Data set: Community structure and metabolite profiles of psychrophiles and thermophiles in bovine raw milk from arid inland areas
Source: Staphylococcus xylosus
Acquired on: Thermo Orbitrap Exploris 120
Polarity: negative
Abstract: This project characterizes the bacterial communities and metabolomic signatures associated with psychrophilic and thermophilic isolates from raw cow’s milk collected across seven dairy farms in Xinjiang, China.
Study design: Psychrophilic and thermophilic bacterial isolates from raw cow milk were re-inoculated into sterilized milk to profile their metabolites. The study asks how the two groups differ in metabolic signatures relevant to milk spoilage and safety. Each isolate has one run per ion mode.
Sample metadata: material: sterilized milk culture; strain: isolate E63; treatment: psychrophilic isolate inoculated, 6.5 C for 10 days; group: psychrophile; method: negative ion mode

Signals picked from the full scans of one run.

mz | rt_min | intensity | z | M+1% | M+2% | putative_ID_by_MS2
517.1264 | 6.06 | 1.4e6 | 1 | 18 | 3 |
473.2834 | 6.06 | 2.8e6 | 1 | 32 | 5 |
875.4225 | 6.06 | 5.1e5 | 1 | 65 | 37 |
617.1571 | 6.07 | 3.0e5 | 1 | 22 | - |
703.1353 | 6.07 | 2.9e5 | 1 | 21 | - |
381.2322 | 6.08 | 2.7e6 | 1 | 21 | 4 |
295.2285 | 6.09 | 8.0e5 | 1 | 21 | - |
332.2815 | 6.09 | 2.1e5 | 1 | 22 | - |
498.0761 | 6.09 | 4.9e5 | - | - | - |
439.1052 | 6.10 | 1.6e6 | - | - | - |
497.0753 | 6.11 | 1.4e6 | - | - | - |
464.1273 | 6.12 | 2.3e6 | 1 | 32 | - |
321.2111 | 6.12 | 6.5e5 | 1 | 17 | - |
117.9289 | 6.12 | 2.5e5 | - | - | - |
767.1491 | 6.13 | 3.0e5 | 1 | 25 | - |
581.1392 | 6.14 | 4.2e6 | 1 | 21 | 3 |
437.1083 | 6.14 | 3.3e6 | - | - | - |
440.1063 | 6.14 | 4.5e5 | - | - | - |
100.9339 | 6.14 | 1.5e6 | - | - | - |
681.1696 | 6.14 | 4.6e5 | 1 | 25 | - |
101.9340 | 6.14 | 2.1e5 | - | - | - |
100.9341 | 6.15 | 1.3e6 | - | - | - |
425.2584 | 6.16 | 1.6e6 | 1 | 23 | 5 |
269.2127 | 6.16 | 3.3e5 | 1 | 22 | - |
533.1212 | 6.17 | 1.6e6 | 1 | 20 | 3 |
872.4498 | 6.17 | 1.5e6 | 1 | 54 | 47 |
313.0791 | 6.17 | 9.7e6 | 1 | 23 | 13 |
297.0477 | 6.17 | 1.2e6 | - | - | - |
359.0844 | 6.17 | 2.3e5 | 1 | 27 | - |
298.0472 | 6.17 | 2.3e5 | - | - | - |
345.0408 | 6.18 | 8.1e5 | 1 | 25 | - |
831.1604 | 6.18 | 3.2e5 | 1 | 33 | - |
500.0735 | 6.19 | 2.5e5 | - | - | - |
745.1824 | 6.19 | 4.8e5 | 1 | 30 | - |
635.1231 | 6.19 | 2.9e5 | 1 | 19 | 29 |
645.1520 | 6.20 | 6.7e6 | 1 | 22 | 3 |
717.0827 | 6.20 | 3.2e5 | 1 | 34 | - |
469.2848 | 6.20 | 8.4e5 | 1 | 24 | - |
466.1246 | 6.22 | 4.3e5 | - | - | - |
295.1408 | 6.22 | 4.2e6 | 1 | 15 | 7 |
249.1352 | 6.22 | 1.9e6 | 1 | 7 | 8 |
895.1726 | 6.22 | 4.0e5 | 1 | 27 | - |
614.1209 | 6.22 | 2.7e5 | - | - | - |
597.1343 | 6.23 | 4.3e6 | 1 | 21 | 3 |
524.0944 | 6.23 | 5.2e5 | - | - | - |
160.9358 | 6.23 | 2.8e5 | - | - | - |
513.3112 | 6.24 | 4.7e5 | 1 | 29 | - |
809.1945 | 6.24 | 4.5e5 | 1 | 36 | - |
709.1646 | 6.25 | 7.7e6 | 1 | 25 | 4 |
465.3262 | 6.25 | 5.2e5 | 1 | 31 | - |
809.0904 | 6.25 | 4.2e5 | 1 | 31 | - |
781.0950 | 6.25 | 3.9e5 | 1 | 41 | 10 |
699.1357 | 6.25 | 3.2e5 | 1 | 31 | 37 |
483.2067 | 6.25 | 3.1e5 | 1 | 34 | - |
959.1846 | 6.26 | 3.3e5 | 1 | 34 | - |
485.3281 | 6.27 | 7.5e5 | 1 | 39 | 6 |
997.6242 | 6.27 | 2.9e5 | 1 | 83 | 48 |
557.3378 | 6.27 | 2.6e5 | 1 | 41 | - |
144.9238 | 6.27 | 6.2e5 | - | - | - |
293.2128 | 6.27 | 3.3e5 | 1 | 27 | - |
271.2284 | 6.27 | 2.3e5 | - | - | - |
873.2068 | 6.28 | 3.8e5 | 1 | 36 | - |
733.0779 | 6.28 | 2.0e5 | 1 | 43 | - |
661.1471 | 6.28 | 4.4e6 | 1 | 26 | 5 |
448.1382 | 6.28 | 9.6e5 | - | - | - |
678.1370 | 6.28 | 3.7e5 | 1 | 26 | - |
917.5292 | 6.28 | 3.5e5 | 1 | 57 | 44 |
402.1322 | 6.29 | 2.7e5 | - | - | - |
666.0619 | 6.29 | 1.9e5 | 1 | 58 | - |
873.1025 | 6.29 | 5.5e5 | 1 | 40 | 11 |
773.1769 | 6.30 | 6.3e6 | 1 | 28 | 5 |
845.1069 | 6.30 | 4.3e5 | 1 | 38 | 10 |
763.1475 | 6.30 | 2.9e5 | 1 | 32 | 36 |
633.3808 | 6.30 | 2.5e5 | 1 | 47 | - |
100.9339 | 6.31 | 1.6e6 | - | - | - |
937.2175 | 6.32 | 3.2e5 | - | - | - |
742.1500 | 6.32 | 2.7e5 | - | - | - |
725.1597 | 6.33 | 3.1e6 | 1 | 32 | - |
920.4503 | 6.33 | 1.1e6 | 1 | 53 | 47 |
449.1341 | 6.33 | 5.2e5 | 1 | 24 | - |
100.9339 | 6.33 | 1.5e6 | - | - | - |
401.1314 | 6.33 | 8.8e5 | - | - | - |
837.1892 | 6.34 | 6.1e6 | 1 | 28 | 6 |
447.1371 | 6.34 | 3.1e6 | - | - | - |
885.5392 | 6.34 | 3.0e6 | 1 | 55 | 48 |
937.1155 | 6.34 | 6.9e5 | 1 | 44 | 11 |
895.5681 | 6.34 | 6.5e5 | 1 | 69 | 20 |
909.1200 | 6.34 | 3.9e5 | - | - | - |
365.2372 | 6.34 | 3.9e5 | 1 | 22 | - |
985.4645 | 6.34 | 3.2e5 | 1 | 63 | 52 |
827.1611 | 6.34 | 2.6e5 | 1 | 29 | 38 |
327.1128 | 6.34 | 5.7e5 | - | - | - |
912.5584 | 6.34 | 5.0e5 | 1 | 49 | 14 |
100.9339 | 6.35 | 1.5e6 | - | - | - |
269.2491 | 6.36 | 2.9e5 | 1 | 24 | - |
789.1719 | 6.36 | 2.3e6 | 1 | 37 | - |
535.1337 | 6.36 | 4.1e5 | 1 | 25 | - |
806.1623 | 6.36 | 2.7e5 | 1 | 27 | - |
100.1348 | 6.36 | 2.1e5 | - | - | - |
647.3970 | 6.39 | 5.7e5 | 1 | 47 | 11 | C40H55O7-
297.2441 | 6.39 | 4.8e5 | 1 | 20 | - |
853.1842 | 6.40 | 1.7e6 | 1 | 47 | - |
100.9339 | 6.40 | 1.4e6 | - | - | - |
583.0121 | 6.40 | 2.2e5 | - | - | - |
599.1465 | 6.41 | 5.4e5 | 1 | 24 | - |
223.0287 | 6.41 | 4.3e5 | - | - | - |
581.0139 | 6.41 | 3.6e5 | - | - | - |
535.0091 | 6.41 | 2.0e5 | - | - | - |
529.6435 | 6.43 | 8.7e6 | 1 | 14 | 14 |
499.6454 | 6.43 | 2.5e6 | 1 | 13 | 13 |
527.6482 | 6.43 | 2.1e6 | 1 | 10 | - |
469.6470 | 6.43 | 1.4e6 | 1 | 12 | 15 |
497.6500 | 6.43 | 6.0e5 | 1 | 8 | - |
467.6517 | 6.43 | 3.9e5 | - | - | - |
409.2636 | 6.43 | 3.2e5 | 1 | 29 | - |
423.2183 | 6.43 | 3.1e5 | - | - | - |
117.9290 | 6.43 | 3.0e5 | - | - | - |
525.6531 | 6.43 | 2.0e5 | - | - | - |
917.1967 | 6.43 | 1.3e6 | - | - | - |
700.4896 | 6.43 | 2.1e5 | - | - | - |
263.9994 | 6.44 | 5.2e5 | 1 | 21 | 66 |
221.1551 | 6.45 | 8.3e5 | 1 | 16 | - |
709.5139 | 6.45 | 5.8e5 | - | - | - |
509.1011 | 6.45 | 2.3e5 | 1 | 38 | - |
663.1593 | 6.45 | 5.7e5 | 1 | 22 | - |
381.3378 | 6.45 | 2.1e5 | - | - | - |
981.2092 | 6.46 | 7.8e5 | - | - | - |
645.0281 | 6.46 | 7.4e5 | 1 | 18 | 64 |
695.4717 | 6.46 | 3.8e5 | 1 | 41 | 19 |
373.0458 | 6.46 | 2.9e5 | 1 | 29 | 21 |
419.0514 | 6.46 | 2.6e5 | 1 | 36 | - |
649.4673 | 6.46 | 4.6e5 | 1 | 40 | - |
699.4853 | 6.46 | 4.1e5 | - | - | - |
799.4106 | 6.46 | 3.7e5 | 1 | 53 | - |
507.1041 | 6.46 | 6.7e5 | 1 | 38 | - |
727.1712 | 6.48 | 4.6e5 | 1 | 26 | - |
710.5172 | 6.48 | 2.7e5 | - | - | - |
471.3489 | 6.48 | 2.6e5 | 1 | 34 | - |
789.1719 | 6.48 | 1.4e6 | - | - | - |
901.2018 | 6.49 | 6.2e6 | 1 | 33 | 5 |
709.0406 | 6.49 | 4.4e5 | 1 | 29 | 61 |
973.1319 | 6.49 | 3.1e5 | - | - | - |
891.1732 | 6.49 | 2.2e5 | 1 | 39 | 34 |
453.2898 | 6.49 | 1.9e5 | - | - | - |
100.1350 | 6.49 | 2.9e5 | - | - | - |
233.1551 | 6.51 | 2.8e6 | 1 | 17 | - |
791.1831 | 6.51 | 4.1e5 | 1 | 23 | - |
503.3963 | 6.51 | 3.9e5 | - | - | - |
965.2142 | 6.51 | 6.0e6 | 1 | 34 | 6 |
853.1842 | 6.51 | 1.5e6 | - | - | - |
107.2476 | 6.51 | 2.7e5 | - | - | - |
955.1844 | 6.51 | 2.5e5 | 1 | 36 | 34 |
269.2128 | 6.52 | 3.1e5 | 1 | 20 | - |
100.9339 | 6.53 | 1.0e6 | - | - | - |
247.1708 | 6.53 | 9.4e5 | 1 | 17 | - |
773.0548 | 6.53 | 2.2e5 | - | - | - |
564.3458 | 6.53 | 3.8e5 | 1 | 39 | - |
855.1947 | 6.53 | 3.3e5 | 1 | 32 | - |
271.2284 | 6.53 | 2.6e5 | - | - | - |
543.1362 | 6.54 | 6.4e5 | 1 | 42 | 10 |
917.1968 | 6.54 | 1.7e6 | 1 | 48 | - |
637.4346 | 6.54 | 2.2e5 | - | - | - |
587.1267 | 6.54 | 2.1e5 | - | - | - |
223.0287 | 6.55 | 4.8e5 | - | - | - |
233.9887 | 6.56 | 2.9e6 | 1 | 14 | 65 |
373.0458 | 6.56 | 3.8e5 | 1 | 31 | 20 |
237.9829 | 6.56 | 3.1e5 | - | - | - |
919.2027 | 6.56 | 2.8e5 | 1 | 25 | - |
981.2092 | 6.56 | 1.4e6 | 1 | 44 | - |
360.2761 | 6.56 | 3.1e5 | 1 | 29 | - |
199.1707 | 6.57 | 6.8e5 | 1 | 15 | - |
419.0514 | 6.57 | 3.9e5 | 1 | 29 | 18 |
663.1594 | 6.57 | 2.6e5 | 1 | 28 | - |
457.2123 | 6.57 | 1.5e6 | 1 | 34 | 11 |
393.1959 | 6.57 | 1.4e6 | 1 | 30 | 10 |
447.1834 | 6.57 | 9.5e5 | 1 | 34 | 46 |
474.2026 | 6.58 | 8.1e5 | 1 | 36 | 14 |
411.2067 | 6.58 | 4.4e5 | 1 | 36 | - |
353.2128 | 6.58 | 3.3e6 | 1 | 25 | 3 |
727.1714 | 6.60 | 3.1e5 | 1 | 28 | - |
371.0667 | 6.60 | 7.8e5 | 1 | 26 | 18 |
597.3153 | 6.61 | 8.3e5 | 1 | 47 | 23 |
463.3108 | 6.61 | 2.7e5 | - | - | - |
471.3489 | 6.61 | 1.3e6 | 1 | 33 | 5 |
295.2285 | 6.61 | 3.5e5 | - | - | - |
517.3551 | 6.61 | 2.9e5 | 1 | 38 | - |
552.3109 | 6.61 | 2.4e5 | - | - | - |
791.1838 | 6.61 | 3.0e5 | 1 | 38 | - |
647.0930 | 6.63 | 2.3e5 | - | - | - |
492.3437 | 6.64 | 2.2e5 | - | - | - |
551.3093 | 6.64 | 5.2e5 | - | - | - |
855.1959 | 6.64 | 3.5e5 | - | - | - |
269.2492 | 6.65 | 8.1e5 | 1 | 22 | - |
136.8920 | 6.65 | 1.4e6 | - | - | - |
132.9005 | 6.65 | 2.3e5 | - | - | - |
134.8950 | 6.66 | 4.5e6 | - | - | - |
443.2475 | 6.66 | 5.7e5 | 1 | 37 | - |
919.2083 | 6.66 | 3.7e5 | 1 | 26 | - |
415.2318 | 6.66 | 3.6e5 | 1 | 40 | - |
983.2202 | 6.67 | 2.7e5 | 1 | 39 | - |
299.2598 | 6.68 | 1.2e6 | 1 | 22 | - |
471.3488 | 6.69 | 3.5e6 | 1 | 32 | 6 |
517.3547 | 6.69 | 6.5e5 | 1 | 41 | - |
567.3372 | 6.69 | 6.4e5 | 1 | 32 | - |
803.6255 | 6.69 | 2.9e5 | 1 | 63 | - |
135.8951 | 6.70 | 4.9e5 | - | - | - |
618.4426 | 6.70 | 3.7e5 | 1 | 29 | - |
681.4055 | 6.70 | 2.7e5 | 1 | 51 | - |
165.0412 | 6.71 | 1.5e7 | 1 | 4 | 7 |
477.3628 | 6.71 | 9.0e6 | 1 | 30 | 4 |
149.0099 | 6.71 | 1.2e6 | - | - | - |
387.0979 | 6.71 | 1.0e6 | 1 | 29 | 16 |
433.1036 | 6.71 | 9.3e5 | 1 | 37 | 20 |
577.2890 | 6.71 | 2.4e5 | 1 | 54 | - |
166.0407 | 6.71 | 1.4e6 | 1 | 11 | - |
423.0748 | 6.71 | 3.9e5 | 1 | 28 | 53 |
269.2128 | 6.71 | 3.4e5 | - | - | - |
465.3052 | 6.72 | 2.3e6 | 1 | 30 | - |
647.4328 | 6.72 | 7.2e5 | 1 | 40 | - |
653.4223 | 6.72 | 2.5e5 | - | - | - |
647.5492 | 6.72 | 4.4e5 | - | - | - |
475.3471 | 6.73 | 1.6e6 | 1 | 31 | - |
604.4268 | 6.73 | 1.5e6 | 1 | 37 | - |
562.4160 | 6.73 | 1.1e6 | 1 | 37 | - |
403.3072 | 6.74 | 7.3e5 | 1 | 22 | - |
447.2189 | 6.74 | 2.1e5 | - | - | - |
443.3499 | 6.74 | 2.5e5 | - | - | - |
822.5799 | 6.74 | 2.0e5 | 1 | 54 | - |
117.9290 | 6.74 | 1.1e6 | - | - | - |
680.4429 | 6.75 | 1.5e6 | 1 | 40 | 11 |
205.1602 | 6.75 | 4.9e5 | - | - | - |
681.4816 | 6.75 | 3.0e5 | 1 | 57 | - |
560.4009 | 6.75 | 2.6e5 | - | - | - |
721.6152 | 6.75 | 2.1e5 | - | - | - |
369.1597 | 6.75 | 4.3e6 | 1 | 23 | 10 |
367.2447 | 6.75 | 2.2e6 | 1 | 22 | - |
857.6769 | 6.75 | 1.6e6 | 1 | 54 | 25 | SM 42:2;O2, C47H93N2O6P [M+HCOO]-
833.6129 | 6.75 | 1.4e6 | - | - | - |
491.3417 | 6.75 | 5.9e5 | - | - | - |
283.1709 | 6.75 | 3.7e5 | - | - | - |
374.2918 | 6.75 | 3.0e5 | - | - | - |
425.1977 | 6.75 | 2.7e5 | 1 | 29 | - |
859.6277 | 6.75 | 2.6e5 | - | - | - |
479.3209 | 6.76 | 3.6e6 | 1 | 31 | - |
619.4217 | 6.76 | 6.8e5 | 1 | 45 | - |
831.6613 | 6.76 | 6.2e5 | 1 | 65 | - |
929.5454 | 6.76 | 4.1e5 | - | - | - |
472.2416 | 6.76 | 2.1e5 | - | - | - |
588.4319 | 6.76 | 1.6e6 | 1 | 42 | - |
606.4429 | 6.76 | 1.2e6 | 1 | 39 | - |
805.5812 | 6.76 | 5.4e5 | - | - | - |
868.6454 | 6.76 | 4.0e5 | - | - | - |
593.3364 | 6.77 | 1.1e6 | 1 | 37 | - | C33H45N4O6-
834.6172 | 6.77 | 4.6e5 | - | - | - |
371.2236 | 6.77 | 4.5e5 | 1 | 39 | - |
511.3473 | 6.77 | 3.5e5 | 1 | 36 | - |
325.2179 | 6.77 | 2.2e5 | - | - | - |
250.1454 | 6.77 | 3.7e6 | 1 | 13 | - |
547.3302 | 6.77 | 1.2e6 | 1 | 37 | - | C32H43N4O4-
648.4497 | 6.77 | 4.9e5 | 1 | 43 | - |
467.3207 | 6.77 | 3.9e5 | 1 | 29 | - |
589.3436 | 6.77 | 2.4e5 | - | - | - |
462.2328 | 6.78 | 2.0e5 | - | - | - |
576.4318 | 6.78 | 1.1e7 | 1 | 34 | 8 |
551.3427 | 6.78 | 1.1e6 | 1 | 34 | - | C31H51O6S-
592.3692 | 6.78 | 7.4e5 | 1 | 48 | - |
716.5254 | 6.78 | 2.8e5 | - | - | - |
813.6333 | 6.78 | 2.4e5 | - | - | - |
695.2581 | 6.78 | 2.3e5 | - | - | - |
698.4513 | 6.78 | 2.2e5 | - | - | - |
731.5459 | 6.78 | 2.1e5 | - | - | - |
929.6069 | 6.78 | 2.1e5 | - | - | - |
459.2797 | 6.78 | 2.0e5 | - | - | - |
311.2024 | 6.79 | 9.6e5 | 1 | 20 | - |
604.4273 | 6.79 | 7.9e5 | - | - | - |
927.6872 | 6.79 | 3.9e5 | - | - | - |
776.5619 | 6.79 | 2.3e5 | - | - | - |
644.4588 | 6.79 | 2.1e5 | - | - | - |
869.6505 | 6.79 | 2.0e5 | - | - | - |
867.6373 | 6.80 | 4.4e5 | - | - | - |
706.4590 | 6.80 | 3.8e5 | - | - | - |
831.5979 | 6.80 | 5.6e5 | - | - | - |
804.5779 | 6.81 | 1.1e6 | - | - | - |
811.6267 | 6.81 | 1.0e6 | 1 | 58 | - |
858.6242 | 6.81 | 5.0e5 | - | - | - |
775.5596 | 6.81 | 4.6e5 | - | - | - |
201.0409 | 6.81 | 3.7e5 | - | - | - |
714.5102 | 6.81 | 3.6e5 | - | - | - |
766.5402 | 6.81 | 2.7e5 | - | - | - |
377.2481 | 6.81 | 2.6e5 | - | - | - |
738.5093 | 6.81 | 2.4e5 | - | - | - |
331.2682 | 6.81 | 2.2e5 | - | - | - |
730.6497 | 6.81 | 6.5e5 | 1 | 24 | - |
531.4280 | 6.81 | 5.5e5 | 1 | 46 | - |
445.2224 | 6.81 | 5.2e5 | 1 | 36 | - |
674.4833 | 6.81 | 5.1e5 | - | - | - |
287.0450 | 6.81 | 2.1e5 | - | - | - |
546.4212 | 6.82 | 2.8e6 | 1 | 36 | 6 |
297.2442 | 6.82 | 1.3e6 | 1 | 21 | - |
830.5937 | 6.82 | 1.1e6 | - | - | - | C44H84NO8P [M+HCOO]-
694.4583 | 6.82 | 1.1e6 | - | - | - |
695.4655 | 6.82 | 8.7e5 | 1 | 30 | - |
719.6177 | 6.82 | 5.7e5 | - | - | - |
720.6127 | 6.82 | 4.9e5 | - | - | - |
806.5867 | 6.82 | 3.1e5 | - | - | - |
728.6430 | 6.82 | 4.8e6 | - | - | - | C43H86NO7-
455.2510 | 6.82 | 3.5e6 | 1 | 28 | - |
832.6096 | 6.82 | 2.7e6 | - | - | - | C45H87NO10P-
671.4679 | 6.82 | 1.5e6 | - | - | - | PA 34:2, C37H69O8P [M-H]-
618.4426 | 6.82 | 7.4e5 | 1 | 35 | - |
735.5284 | 6.82 | 6.8e5 | 1 | 48 | - |
395.3900 | 6.82 | 5.1e5 | - | - | - |
409.2454 | 6.82 | 3.8e5 | - | - | - |
669.4521 | 6.82 | 3.7e5 | - | - | - |
741.5466 | 6.82 | 3.6e5 | - | - | - |
700.5312 | 6.82 | 3.5e5 | - | - | - |
397.3694 | 6.82 | 3.1e5 | - | - | - |
277.1666 | 6.82 | 2.2e5 | - | - | - |
347.1721 | 6.83 | 6.3e6 | 1 | 23 | 6 | C16H27O8-
491.3234 | 6.83 | 2.4e6 | 1 | 31 | - |
301.1667 | 6.83 | 7.2e5 | - | - | - |
323.1723 | 6.83 | 4.9e5 | - | - | - |
725.5004 | 6.83 | 4.7e5 | 1 | 45 | - |
730.5426 | 6.83 | 4.7e5 | - | - | - |
337.1438 | 6.83 | 3.7e5 | - | - | - |
753.5454 | 6.83 | 3.4e5 | 1 | 41 | - |
517.3940 | 6.83 | 3.0e5 | - | - | - |
349.2241 | 6.83 | 3.0e5 | - | - | - |
586.4163 | 6.83 | 2.4e5 | - | - | - |
353.3067 | 6.83 | 2.1e5 | - | - | - |
860.6385 | 6.85 | 2.2e5 | - | - | - |
548.4003 | 6.86 | 8.8e6 | 1 | 32 | 7 |
697.4829 | 6.86 | 3.1e5 | - | - | - |
735.4814 | 6.86 | 2.2e5 | - | - | - |
672.4690 | 6.86 | 5.9e5 | - | - | - |
481.3340 | 6.86 | 5.4e5 | 1 | 35 | - |
722.9750 | 6.86 | 4.1e5 | 2 | 122 | - |
755.5595 | 6.86 | 2.7e5 | - | - | - |
515.2184 | 6.86 | 2.5e5 | - | - | - |
457.2492 | 6.86 | 2.5e5 | - | - | - |
602.4477 | 6.87 | 8.3e6 | 1 | 40 | 9 |
603.3921 | 6.87 | 2.0e6 | 1 | 34 | - |
369.3381 | 6.87 | 9.7e5 | 1 | 27 | - |
691.4581 | 6.87 | 9.3e5 | - | - | - |
730.4711 | 6.87 | 4.8e5 | 1 | 63 | - |
609.4058 | 6.87 | 4.0e5 | 1 | 30 | - |
742.5455 | 6.87 | 3.8e5 | - | - | - |
573.4403 | 6.87 | 3.8e5 | - | - | - |
577.4503 | 6.87 | 3.4e5 | - | - | - |
355.3222 | 6.87 | 2.5e5 | - | - | - |
576.4765 | 6.87 | 2.4e5 | - | - | - |
605.4485 | 6.87 | 2.1e5 | - | - | - |
611.1159 | 6.87 | 2.0e5 | - | - | - |
904.5400 | 6.87 | 3.5e5 | 1 | 73 | - |
377.3051 | 6.87 | 2.9e5 | - | - | - |
698.5959 | 6.87 | 2.7e5 | - | - | - |
621.4621 | 6.87 | 5.4e5 | 1 | 28 | - |
722.4724 | 6.87 | 5.2e5 | - | - | - |
299.2023 | 6.88 | 1.1e6 | 1 | 23 | - |
395.1903 | 6.88 | 3.5e5 | - | - | - |
735.9821 | 6.88 | 2.1e5 | - | - | - |
493.3369 | 6.88 | 5.1e6 | 1 | 29 | 5 |
590.4479 | 6.88 | 3.9e6 | 1 | 30 | 7 |
631.4780 | 6.88 | 5.8e5 | - | - | - |
239.0602 | 6.89 | 6.6e5 | - | - | - |
223.0288 | 6.89 | 4.8e5 | - | - | - |
627.5409 | 6.89 | 2.2e5 | - | - | - |
620.4580 | 6.90 | 1.6e6 | - | - | - |
377.2986 | 6.90 | 2.5e5 | - | - | - |
405.3047 | 6.90 | 8.1e5 | - | - | - |
701.5127 | 6.90 | 2.8e5 | - | - | - |
572.4369 | 6.91 | 1.0e6 | - | - | - |
729.5460 | 6.91 | 5.0e5 | - | - | - |
699.5005 | 6.91 | 4.1e5 | - | - | - |
457.3698 | 6.91 | 3.0e5 | - | - | - |
439.2138 | 6.91 | 3.0e5 | - | - | - |
654.4065 | 6.91 | 2.5e5 | - | - | - |
846.6906 | 6.91 | 2.3e5 | 1 | 71 | - |
445.8434 | 6.91 | 2.0e5 | - | - | - |
588.4319 | 6.92 | 9.6e6 | 1 | 35 | - | C32H62NO6S-
632.4579 | 6.92 | 2.2e6 | 1 | 46 | - |
673.4828 | 6.92 | 1.3e6 | - | - | - | PA 34:1, C37H71O8P [M-H]-
605.3203 | 6.92 | 1.3e6 | 1 | 46 | - |
646.4741 | 6.92 | 1.2e6 | - | - | - |
613.3913 | 6.92 | 9.4e5 | 1 | 48 | - |
647.4687 | 6.92 | 8.2e5 | 1 | 35 | - |
575.4733 | 6.92 | 5.5e5 | - | - | - |
295.2648 | 6.92 | 4.8e5 | - | - | - |
665.4696 | 6.92 | 4.7e5 | 1 | 39 | - |
730.9723 | 6.92 | 4.4e5 | - | - | - |
692.4609 | 6.92 | 3.5e5 | - | - | - |
675.4929 | 6.92 | 3.3e5 | - | - | - |
861.5504 | 6.92 | 2.9e5 | - | - | - |
767.5598 | 6.92 | 2.3e5 | - | - | - |
489.3627 | 6.92 | 2.2e5 | - | - | - |
406.3078 | 6.92 | 2.1e5 | - | - | - |
591.4691 | 6.92 | 2.1e5 | - | - | - |
505.3942 | 6.92 | 1.3e8 | 1 | 32 | 5 |
616.4631 | 6.92 | 2.8e6 | 1 | 42 | - |
508.3923 | 6.92 | 1.6e6 | 1 | 19 | - |
